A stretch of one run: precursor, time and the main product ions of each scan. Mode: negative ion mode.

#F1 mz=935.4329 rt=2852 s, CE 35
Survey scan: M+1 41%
291.2397, int 4
303.9804, int 8
317.3935, int 4
332.9981, int 21
363.4051, int 8
467.3420, int 100
504.3061, int 23
519.4389, int 3
535.4854, int 5
567.4362, int 5
655.6246, int 5
697.6728, int 4
757.5591, int 9
758.5113, int 41
761.4840, int 5
773.7602, int 3
787.0060, int 7
789.3154, int 6
819.1739, int 3
855.7246, int 7
891.3036, int 14
904.4957, int 7
917.6044, int 6

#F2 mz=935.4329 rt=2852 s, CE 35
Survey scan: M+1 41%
467.3573, int 100
468.3568, int 31

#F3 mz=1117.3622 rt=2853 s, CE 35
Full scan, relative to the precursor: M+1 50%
577.1243, int 31
581.0010, int 35
588.2886, int 62
605.3300, int 41
913.0516, int 17
1037.6621, int 36
1073.2115, int 100
1099.0858, int 15
1099.8876, int 31

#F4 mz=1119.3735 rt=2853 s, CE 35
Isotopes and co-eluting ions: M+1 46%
323.3947, int 20
467.5248, int 51
524.2764, int 19
587.3392, int 25
605.3232, int 74
606.0873, int 98
606.6912, int 100
611.6792, int 12
625.3580, int 15
648.2767, int 12
650.3498, int 56
687.2719, int 9
703.5258, int 14
763.4821, int 8
843.7659, int 9
845.6738, int 11
911.7150, int 19
924.6931, int 13
942.6407, int 8
1030.7516, int 14
1033.5784, int 26
1057.5168, int 16
1073.8577, int 35
1075.1500, int 45
1075.8182, int 18
1088.3997, int 13
1100.5726, int 65
1101.5538, int 15

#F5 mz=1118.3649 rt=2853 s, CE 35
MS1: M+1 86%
399.0339, int 10
605.3282, int 60
649.1876, int 42
790.2870, int 17
956.7292, int 7
998.2466, int 17
1032.0325, int 6
1038.4572, int 6
1074.7842, int 30
1076.5302, int 14
1100.5472, int 100

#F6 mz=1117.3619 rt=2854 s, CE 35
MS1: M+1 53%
563.4354, int 95
1067.5027, int 100
1071.5221, int 14
1099.3917, int 85

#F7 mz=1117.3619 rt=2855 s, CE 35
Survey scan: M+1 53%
449.2173, int 63
633.3896, int 75
635.1790, int 56
648.0200, int 77
650.3619, int 56
660.6234, int 28
718.2726, int 43
841.4998, int 50
852.8868, int 45
996.3680, int 97
1071.8208, int 100

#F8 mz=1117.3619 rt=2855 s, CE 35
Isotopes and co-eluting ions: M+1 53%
417.1628, int 12
564.2887, int 18
599.2649, int 17
604.8435, int 15
605.5461, int 83
606.4575, int 50
628.4938, int 19
629.5104, int 12
648.6770, int 12
649.3602, int 30
651.2102, int 13
762.9947, int 32
795.6689, int 24
825.5955, int 25
841.6475, int 17
843.5385, int 67
867.3274, int 16
955.6169, int 22
957.7307, int 38
994.1652, int 15
1028.4917, int 10
1032.3357, int 29
1033.7123, int 49
1056.5327, int 11
1074.3474, int 30
1075.3276, int 100
1086.2983, int 12
1101.2819, int 14

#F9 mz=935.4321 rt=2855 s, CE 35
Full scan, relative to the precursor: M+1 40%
467.3826, int 62
468.4241, int 48
469.3003, int 100
497.2244, int 29
521.2150, int 18
565.6264, int 14
607.4776, int 10
645.0899, int 24
671.4251, int 28
697.4673, int 23
703.3708, int 9
744.2628, int 12
745.3122, int 21
757.5699, int 18
761.3312, int 13
767.0408, int 14
774.2773, int 9
774.9894, int 50
783.3291, int 18
793.3956, int 15
817.3718, int 9
849.3901, int 14
855.5262, int 9
874.6697, int 8
893.1318, int 25
893.7462, int 17
901.4424, int 57
919.3842, int 10

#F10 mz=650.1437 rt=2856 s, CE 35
323.1167, int 17
405.3622, int 15
440.3740, int 14
443.1512, int 16
444.3632, int 21
445.4754, int 15
469.2210, int 59
470.4579, int 22
472.3660, int 29
473.4943, int 12
474.2919, int 17
486.0364, int 26
487.2081, int 66
488.4189, int 70
506.5300, int 12
524.3397, int 19
578.4942, int 19
587.3126, int 25
588.4035, int 21
590.4059, int 24
605.3870, int 54
606.2938, int 100
613.3420, int 42
614.3779, int 32
619.5567, int 30
629.4472, int 23
631.1072, int 39
632.3857, int 92

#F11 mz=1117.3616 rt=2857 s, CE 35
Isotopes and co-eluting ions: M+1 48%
616.1161, int 65
716.3856, int 48
762.7850, int 37
826.2443, int 29
915.0831, int 24
1029.4392, int 61
1032.6365, int 33
1056.6351, int 25
1074.2849, int 32
1082.6494, int 100
1086.4730, int 64

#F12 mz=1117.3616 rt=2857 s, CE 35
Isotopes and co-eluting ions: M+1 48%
389.3641, int 5
424.9962, int 5
435.4507, int 5
467.1882, int 15
468.2178, int 11
483.3176, int 5
488.1088, int 12
563.0528, int 5
564.4124, int 13
565.3569, int 6
593.5613, int 5
605.2200, int 96
606.2860, int 100
612.1774, int 5
643.4848, int 6
648.7748, int 6
649.8041, int 23
685.5712, int 11
785.8630, int 7
843.4708, int 57
957.4595, int 10
993.4236, int 7
1057.9834, int 17
1074.0713, int 45
1074.7416, int 9
1075.4739, int 30
1085.0522, int 24
1101.6118, int 8

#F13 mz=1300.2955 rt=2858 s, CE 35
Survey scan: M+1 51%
1255.9485, int 100

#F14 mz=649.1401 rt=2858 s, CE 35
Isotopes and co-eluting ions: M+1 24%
252.9883, int 8
302.3446, int 8
312.2734, int 6
323.2571, int 15
325.1960, int 14
425.3392, int 18
441.1551, int 8
443.4140, int 58
445.1472, int 8
451.4773, int 7
469.1941, int 51
470.2089, int 23
472.3048, int 6
474.4332, int 8
485.3026, int 24
487.1695, int 90
524.2950, int 23
548.3549, int 18
559.9097, int 14
569.2950, int 16
588.8041, int 14
605.2597, int 36
606.3859, int 10
613.3741, int 20
614.3365, int 11
617.5309, int 15
619.8651, int 9
631.3627, int 100

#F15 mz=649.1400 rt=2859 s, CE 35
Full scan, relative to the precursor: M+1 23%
327.1329, int 18
359.2267, int 32
517.3957, int 23
519.4485, int 95
589.4125, int 51
595.4637, int 28
600.3726, int 18
604.1867, int 14
605.4080, int 99
618.4357, int 30
619.2780, int 7
630.3984, int 100

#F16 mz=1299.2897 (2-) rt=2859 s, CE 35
449.2573, int 100

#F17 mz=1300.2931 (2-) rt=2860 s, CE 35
536.3835, int 57
1256.7837, int 27
1258.3022, int 100

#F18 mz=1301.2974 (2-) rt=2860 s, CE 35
528.3730, int 15
605.1418, int 51
1066.0208, int 12
1179.5380, int 100
1212.1995, int 43
1265.6819, int 20
1268.9508, int 19
1271.0630, int 83

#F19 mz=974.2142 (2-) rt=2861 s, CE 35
467.3198, int 100
468.3589, int 20
505.2756, int 4
929.3755, int 8
955.5345, int 7
1501.3920, int 3

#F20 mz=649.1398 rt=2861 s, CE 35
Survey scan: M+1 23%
285.1924, int 4
443.3577, int 7
469.2101, int 3
480.7905, int 8
485.3206, int 13
522.1339, int 3
569.3748, int 4
589.0328, int 6
605.3121, int 100
630.8929, int 13
631.6673, int 6

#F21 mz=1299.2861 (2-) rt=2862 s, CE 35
544.6678, int 68
899.8118, int 43
1123.7500, int 28
1209.4323, int 100

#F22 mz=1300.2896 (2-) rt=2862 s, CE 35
570.5784, int 7
605.2928, int 100
1256.3636, int 28

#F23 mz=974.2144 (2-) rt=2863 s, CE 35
329.4672, int 8
467.3634, int 87
468.3434, int 65
479.0923, int 7
506.3729, int 8
517.2467, int 6
520.8648, int 17
523.3520, int 15
560.8553, int 33
605.4164, int 82
633.5875, int 11
649.0644, int 27
751.6032, int 20
762.4810, int 13
797.7374, int 6
798.3922, int 16
803.8355, int 12
845.1021, int 9
870.3567, int 15
874.1861, int 6
912.1431, int 24
925.0529, int 6
929.9059, int 97
930.6700, int 54
956.5518, int 35
1210.9985, int 8
1254.5282, int 24
1298.9468, int 100

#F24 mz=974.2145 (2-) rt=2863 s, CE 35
285.1867, int 5
411.4361, int 4
467.4001, int 100
468.3857, int 34
505.2997, int 6
506.3958, int 3
533.4737, int 8
539.5276, int 4
540.6287, int 14
623.5950, int 6
631.3054, int 6
656.5505, int 3
659.4415, int 6
664.4920, int 13
669.1046, int 13
713.1168, int 12
766.3767, int 3
797.3006, int 7
809.6872, int 7
811.3641, int 11
837.6465, int 10
841.6439, int 7
929.4786, int 9
930.7115, int 6
955.2167, int 16

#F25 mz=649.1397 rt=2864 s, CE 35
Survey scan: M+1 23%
605.2560, int 100

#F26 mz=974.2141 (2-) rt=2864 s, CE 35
467.3276, int 100
468.1544, int 20
501.4028, int 13
505.0776, int 9
577.5728, int 37
589.5643, int 24
655.5676, int 21
678.8265, int 26
679.4333, int 12
697.4168, int 18
731.0932, int 13
798.5947, int 17
842.1843, int 11
855.3265, int 4
872.6622, int 49
887.3368, int 18
893.6652, int 11
901.3751, int 25
911.5581, int 12
913.4326, int 10
928.2123, int 27
929.2092, int 47
930.4421, int 23
954.2243, int 39
955.5125, int 26
956.8215, int 24
1156.4468, int 24

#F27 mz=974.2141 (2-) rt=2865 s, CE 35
543.6774, int 15
572.3409, int 5
575.5460, int 13
606.4030, int 24
628.2725, int 50
660.1869, int 34
798.3798, int 10
823.3072, int 59
930.6637, int 100
954.0249, int 29
956.2405, int 51
957.6919, int 15
1299.0612, int 95

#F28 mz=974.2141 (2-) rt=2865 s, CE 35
321.2467, int 20
325.0974, int 35
341.0185, int 21
387.1855, int 22
456.9119, int 41
468.1375, int 16
509.3820, int 6
605.4467, int 61
690.2083, int 26
750.6928, int 7
799.4653, int 100
914.2800, int 39
957.5119, int 58

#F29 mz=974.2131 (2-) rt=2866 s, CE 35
399.1044, int 41
649.1172, int 24
667.7562, int 41
765.9521, int 23
768.2847, int 100
927.4635, int 37
954.1492, int 52
954.8191, int 24
956.0536, int 71

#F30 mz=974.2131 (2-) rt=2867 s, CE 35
505.5050, int 54
544.1771, int 83
799.7589, int 81
803.1099, int 44
860.5726, int 26
931.4909, int 100

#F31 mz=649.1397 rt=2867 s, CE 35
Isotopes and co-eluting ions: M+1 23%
605.3339, int 4
606.6908, int 24
607.3244, int 100

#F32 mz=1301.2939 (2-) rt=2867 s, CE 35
605.1941, int 20
1257.1555, int 100

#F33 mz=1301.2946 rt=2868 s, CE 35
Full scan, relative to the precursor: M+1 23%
605.6671, int 18
607.5673, int 22
778.5055, int 57
1279.9429, int 100

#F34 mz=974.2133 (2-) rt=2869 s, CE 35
625.4589, int 60
843.1305, int 65
931.4153, int 100
956.4843, int 61

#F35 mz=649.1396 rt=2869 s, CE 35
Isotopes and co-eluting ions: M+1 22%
605.1015, int 9
606.2613, int 6
607.2418, int 100

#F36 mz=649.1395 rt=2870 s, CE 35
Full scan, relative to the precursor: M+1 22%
271.2200, int 4
399.0303, int 6
525.2669, int 4
537.4908, int 4
575.3262, int 4
591.4688, int 5
593.2874, int 3
605.2311, int 33
606.6365, int 30
607.3165, int 100
621.6427, int 5
633.5237, int 4

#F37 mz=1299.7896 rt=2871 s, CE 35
605.2589, int 100
648.8368, int 8
1210.7329, int 11
1211.3713, int 6
1255.0503, int 11

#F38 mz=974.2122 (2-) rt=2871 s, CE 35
325.3025, int 51
578.1492, int 15
605.1613, int 37
625.3575, int 100

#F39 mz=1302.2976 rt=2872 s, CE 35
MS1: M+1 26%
1279.9525, int 100

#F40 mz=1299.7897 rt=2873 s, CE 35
605.2274, int 100
1210.8254, int 12

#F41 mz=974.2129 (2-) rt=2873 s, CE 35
325.3298, int 76
535.3669, int 100
604.9967, int 93

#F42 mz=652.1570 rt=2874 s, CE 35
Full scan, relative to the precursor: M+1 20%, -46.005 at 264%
306.2000, int 32
544.3134, int 12
552.5757, int 24
592.4933, int 27
606.3124, int 40
608.4157, int 100

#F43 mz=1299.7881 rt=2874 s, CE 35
605.2238, int 100
1210.8115, int 21
1254.8174, int 9

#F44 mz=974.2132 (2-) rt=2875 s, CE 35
325.2543, int 28
402.2029, int 15
605.2766, int 51
607.2565, int 37
661.3000, int 100
743.2299, int 37
844.1242, int 59

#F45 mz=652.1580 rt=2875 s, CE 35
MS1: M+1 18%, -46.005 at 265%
283.8006, int 7
591.6489, int 6
606.2568, int 9
607.3715, int 6
608.3903, int 100

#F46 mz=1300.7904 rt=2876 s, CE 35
605.2773, int 100
606.3127, int 31
648.9132, int 5
1211.0336, int 9
1212.0251, int 9
1254.9226, int 16
1255.9741, int 12

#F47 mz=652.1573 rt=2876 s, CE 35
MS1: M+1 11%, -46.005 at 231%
357.1141, int 13
376.4426, int 25
410.3403, int 9
426.4048, int 6
488.2313, int 4
519.2356, int 5
542.3893, int 8
606.1528, int 17
607.3094, int 16
608.3670, int 100
610.2727, int 18
616.3000, int 22
633.3596, int 33

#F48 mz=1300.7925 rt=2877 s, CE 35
605.2301, int 100
606.2054, int 75
648.8721, int 5
650.0156, int 5
1211.8785, int 14
1256.0552, int 14

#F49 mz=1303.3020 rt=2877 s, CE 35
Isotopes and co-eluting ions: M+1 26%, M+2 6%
843.1992, int 100

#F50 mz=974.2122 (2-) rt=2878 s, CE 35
326.3840, int 43
589.4796, int 78
605.2878, int 100
682.3976, int 43
727.4892, int 46

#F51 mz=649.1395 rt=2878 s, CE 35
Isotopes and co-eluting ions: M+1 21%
605.4283, int 12
606.3358, int 100

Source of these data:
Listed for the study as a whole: Petroselinum crispum, blank sample
MS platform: LTQ-FT (Thermo Fisher Scientific)
This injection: treatment: cultivation shelf grown, 34S labeled; tissue: shoot; cultivar: Paramount; organism: Petroselinum crispum
Title: LC-MS analysis of parsley
